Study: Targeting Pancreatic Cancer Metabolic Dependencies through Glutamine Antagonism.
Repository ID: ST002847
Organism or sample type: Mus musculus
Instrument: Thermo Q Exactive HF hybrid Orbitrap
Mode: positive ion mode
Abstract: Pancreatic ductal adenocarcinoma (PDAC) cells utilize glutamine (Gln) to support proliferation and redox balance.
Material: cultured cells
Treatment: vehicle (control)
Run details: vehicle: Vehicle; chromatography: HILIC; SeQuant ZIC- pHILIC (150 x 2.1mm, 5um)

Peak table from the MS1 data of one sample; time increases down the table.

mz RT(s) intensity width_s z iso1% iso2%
583.8094 1489 2.3e5 17 - - -
696.8185 1489 2.3e5 13 - - -
623.8272 1489 2.1e5 20 1 20 -
519.8232 1489 2.0e5 20 - - -
844.7715 1489 1.9e5 15 - - -
398.8839 1489 1.9e5 24 - - -
780.8003 1489 1.7e5 12 - - -
727.8184 1489 1.7e5 21 - - -
601.8453 1489 1.7e5 16 2 42 -
976.6660 1489 1.6e5 11 - - -
528.8547 1489 1.5e5 18 - - -
864.7818 1489 1.4e5 12 - - -
729.7904 1489 1.3e5 15 - - -
78.0469 1489 1.3e5 9 - - -
802.7837 1489 1.3e5 15 - - -
855.7644 1489 1.2e5 15 - - -
932.7005 1489 1.2e5 15 - - -
866.7553 1489 1.1e5 15 - - -
413.8724 1489 1.1e5 17 - - -
795.7367 1489 1.1e5 15 - - -
455.8631 1489 1.0e5 20 - - -
948.7654 1489 1.0e5 15 - - -
740.7827 1489 1.0e5 12 - - -
822.7401 1489 1.0e5 17 - - -
784.7333 1489 9.7e4 14 - - -
888.7374 1489 9.5e4 9 - - -
542.3198 1489 8.7e4 20 - - -
130.9665 1489 8.6e4 18 - - -
559.8547 1489 8.6e4 25 - - -
837.7141 1489 8.0e4 25 - - -
946.7920 1489 7.5e4 20 - - -
897.7561 1489 7.5e4 11 - - -
553.3115 1489 7.3e4 20 - - -
815.7479 1489 7.1e4 13 - - -
634.8502 1489 5.5e4 16 - - -
406.2020 1489 5.0e4 19 - - -
78.0693 1489 5.0e4 22 - - -
213.1228 1489 4.7e4 13 - - -
128.7124 1489 4.7e4 22 - - -
298.9217 1489 4.5e4 14 - - -
